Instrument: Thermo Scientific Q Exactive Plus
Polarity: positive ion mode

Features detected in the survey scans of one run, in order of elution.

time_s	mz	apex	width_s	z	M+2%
862	540.4454	7.1e5	6	-	-
862	472.8276	5.5e5	4	-	-
862	746.5609	4.2e6	6	1	12
862	496.4197	1.6e6	3	-	-
862	364.3415	6.9e5	3	-	-
862	279.2315	5.7e5	3	-	-
862	542.3890	5.4e5	6	2	-
863	427.3023	4.0e6	3	1	19
863	878.6385	1.9e6	3	1	-
863	535.3990	1.4e6	9	2	-
863	450.8144	1.3e6	3	2	-
863	439.8236	1.2e6	3	2	-
863	876.6234	8.8e5	8	1	-
863	470.3107	8.7e5	3	-	-
863	475.2657	7.4e5	3	-	-
863	450.3785	6.4e5	3	-	-
863	707.4905	5.5e5	5	-	-
864	100.1119	7.1e5	59	-	-
865	834.6132	3.4e6	4	1	12
865	426.3238	2.5e6	4	2	-
865	428.8016	1.4e6	4	2	-
865	646.4146	1.1e6	3	1	-
865	417.8106	1.0e6	4	2	-
865	356.3155	5.3e5	3	-	-
866	242.2477	5.7e5	3	-	-
866	602.3890	1.8e6	3	1	-
866	383.2764	1.2e6	3	-	-
866	513.3867	1.1e6	11	2	-
866	526.3950	8.1e5	3	-	-
866	795.5425	6.5e5	3	1	-
866	352.3207	5.0e5	4	-	-
866	447.3294	4.9e5	4	-	-
869	275.2580	1.5e6	3	1	-
869	558.3629	1.4e6	3	1	-
869	334.2950	1.3e6	4	-	-
869	297.2399	1.3e6	3	1	-
869	482.3683	8.7e5	4	-	-
869	751.5170	7.4e5	4	1	-
869	420.2141	5.8e5	3	-	-
870	656.4934	5.0e5	4	-	-
870	707.4910	2.6e6	3	1	-
870	438.3424	1.6e6	3	-	-
870	591.3172	1.6e6	5	1	7
870	613.2993	1.3e6	3	1	-
870	452.3575	6.0e5	6	1	-
870	492.3628	5.8e5	3	2	-
871	427.3029	8.7e5	3	-	-
871	540.4098	5.7e5	5	1	-
872	514.3368	1.4e6	3	-	-
872	470.3501	1.2e6	4	2	-
872	612.4674	1.1e6	4	-	-
872	744.5460	6.6e5	4	1	-
872	519.2924	6.6e5	3	-	-
872	538.5183	5.6e5	20	1	-
873	663.4646	2.3e6	4	1	-
873	496.3838	5.3e5	11	1	-
874	482.8602	1.7e6	9	2	-
874	394.3159	1.6e6	3	1	-
874	448.3370	1.2e6	3	2	-
874	700.5196	9.3e5	4	1	-
874	674.4861	5.1e5	10	2	-
874	619.4381	2.9e6	4	1	-
874	597.4566	5.6e5	4	1	-
874	311.1637	5.3e5	2	-	-
875	493.8510	1.7e6	7	2	-
875	568.4412	1.6e6	4	1	-
875	652.4730	7.7e5	9	2	-
875	964.7125	7.5e5	10	1	-
875	499.3706	5.7e5	5	2	-
875	834.6133	5.2e5	3	1	-
876	531.2730	3.1e6	3	1	-
876	656.4931	1.6e6	3	1	-
876	350.2897	1.5e6	3	-	-
876	576.3309	8.7e5	3	-	-
876	598.4880	5.9e5	4	-	-
876	553.2546	5.9e5	3	-	-
876	630.9617	5.3e5	10	-	-
877	553.4299	1.3e6	4	1	-
877	790.5872	9.7e5	4	1	-
877	492.8434	5.7e5	8	2	-
877	481.8526	5.1e5	6	-	-
878	612.4672	2.9e6	4	1	-
878	746.5612	1.9e6	4	1	-
878	490.3655	2.8e6	8	2	-
878	509.4040	2.3e6	3	1	-
878	554.4620	1.1e6	3	1	-
878	477.3579	7.8e5	6	2	-
878	630.4595	7.5e5	9	1	-
878	540.4098	6.5e5	4	-	-
879	328.2844	3.6e6	4	1	-
879	702.5352	3.2e6	3	1	9
879	608.4466	1.1e6	9	2	-
879	455.3448	6.7e5	6	2	-
880	256.2633	3.5e6	3	1	-
880	465.3781	3.3e6	4	1	-
881	510.4357	1.6e6	4	1	-
881	85.1002	4.9e5	8	-	-
882	527.3838	1.2e6	11	2	-
882	586.4335	1.2e6	8	2	-
882	564.4206	1.1e6	10	2	-
882	619.4381	9.4e5	3	-	-
882	521.3836	8.9e5	3	2	-
882	496.3835	8.4e5	3	-	-
882	934.6657	7.5e5	6	1	-
882	529.3706	6.8e5	3	-	-
882	692.4142	6.0e5	2	1	-
882	848.6297	5.5e5	5	1	-
882	421.3518	3.4e6	4	1	4
882	466.4097	1.4e6	3	1	-
883	499.3708	1.2e6	4	2	-
883	476.3502	1.1e6	9	2	-
884	485.3443	9.8e5	3	1	-
885	477.3580	1.9e6	4	2	-
886	399.3079	3.1e6	4	1	4
886	377.3260	2.8e6	5	1	-
886	282.1364	9.4e5	4	2	-
886	436.3632	4.2e6	3	1	-
886	455.3451	2.3e6	3	2	-
886	441.3185	1.0e6	3	1	-
886	563.2650	9.8e5	4	1	-
886	542.4074	7.3e5	11	2	-
887	354.3003	1.8e6	4	1	-
887	464.3581	5.2e5	3	-	-
888	549.2492	6.1e5	3	1	-
889	282.2793	8.3e5	3	1	-
889	848.6301	7.0e5	4	1	12
889	392.3370	1.0e6	3	1	-
890	804.6038	1.2e6	3	1	13
892	256.2636	9.1e5	4	1	-
893	333.3000	3.5e6	4	1	2
893	350.3265	2.6e6	4	1	-
893	760.5778	2.0e6	4	1	12
893	355.2819	1.3e6	4	1	-
894	316.2848	2.7e6	3	1	-
894	716.5513	3.7e6	3	1	10
894	511.8814	7.6e5	12	2	-
895	348.3110	5.2e5	2	1	-
896	270.2792	6.5e5	3	1	-
896	522.8721	1.0e6	8	2	-
898	336.2896	3.7e6	3	1	-
898	519.3868	2.0e6	8	2	-
898	659.4810	7.2e5	9	2	-
898	633.4543	7.1e5	3	1	-
900	589.4282	1.1e6	4	1	-
900	556.4053	8.7e5	11	2	-
901	505.3710	1.9e6	8	2	-
901	637.4678	5.5e5	10	2	-
902	545.4017	1.5e6	5	1	6
902	582.4570	7.4e5	3	1	-
903	615.4548	8.3e5	9	2	-
903	538.4307	8.0e5	4	1	-
904	501.3757	2.4e6	4	1	5
904	593.4416	6.7e5	10	-	-
906	494.4049	9.5e5	3	1	-
906	698.4983	8.7e5	7	1	12
906	593.2756	7.2e5	3	1	-
907	457.3496	1.6e6	4	1	4
912	328.3211	1.3e6	3	1	2
912	144.9821	1.1e6	7	-	-
912	308.2949	7.6e5	3	1	-
913	549.4153	2.0e6	4	2	-
913	548.4078	5.8e5	3	-	-
913	571.4287	5.2e5	8	2	-
914	408.3681	1.1e6	6	1	4
914	556.5297	5.5e5	15	1	8
915	413.3234	6.1e5	4	1	3
916	384.3469	1.5e6	5	1	3
916	427.3567	6.8e5	3	1	5
916	338.3415	5.5e5	5	1	-
917	406.3289	1.0e6	4	1	3
917	730.5665	5.4e5	4	1	9
918	548.4074	6.4e5	4	2	-
919	549.4149	2.1e6	5	2	-
919	534.3916	6.1e5	4	2	-
919	686.5405	7.1e5	4	1	10
921	512.5033	8.0e5	20	1	7
921	642.5145	1.0e6	4	1	9
924	598.4883	1.8e6	4	1	8
926	554.4624	1.5e6	5	1	7
930	510.4362	1.4e6	4	1	5
938	535.2699	5.5e5	3	1	5
940	563.4131	5.6e5	5	2	-
940	577.4288	5.1e5	5	2	-
943	578.4363	1.4e6	9	2	-
945	284.2948	1.2e6	3	1	2
971	607.4573	7.1e5	11	2	-
972	124.0868	1.3e6	2	-	-
972	123.0794	5.6e5	2	1	-
1003	636.4785	5.4e5	16	2	-
1029	144.9822	5.9e5	10	-	-
1031	670.4678	7.1e5	4	1	9
1033	144.9822	7.0e5	5	-	-
1040	144.9822	5.8e5	2	-	-
1046	876.8009	5.1e5	8	1	20
1054	144.9822	7.2e5	7	-	-
1057	144.9822	7.3e5	2	-	-
1062	144.9822	9.2e5	6	-	-
1071	144.9822	9.5e5	3	-	-
1075	144.9821	1.1e6	4	-	-
1075	146.9803	5.3e5	4	-	-
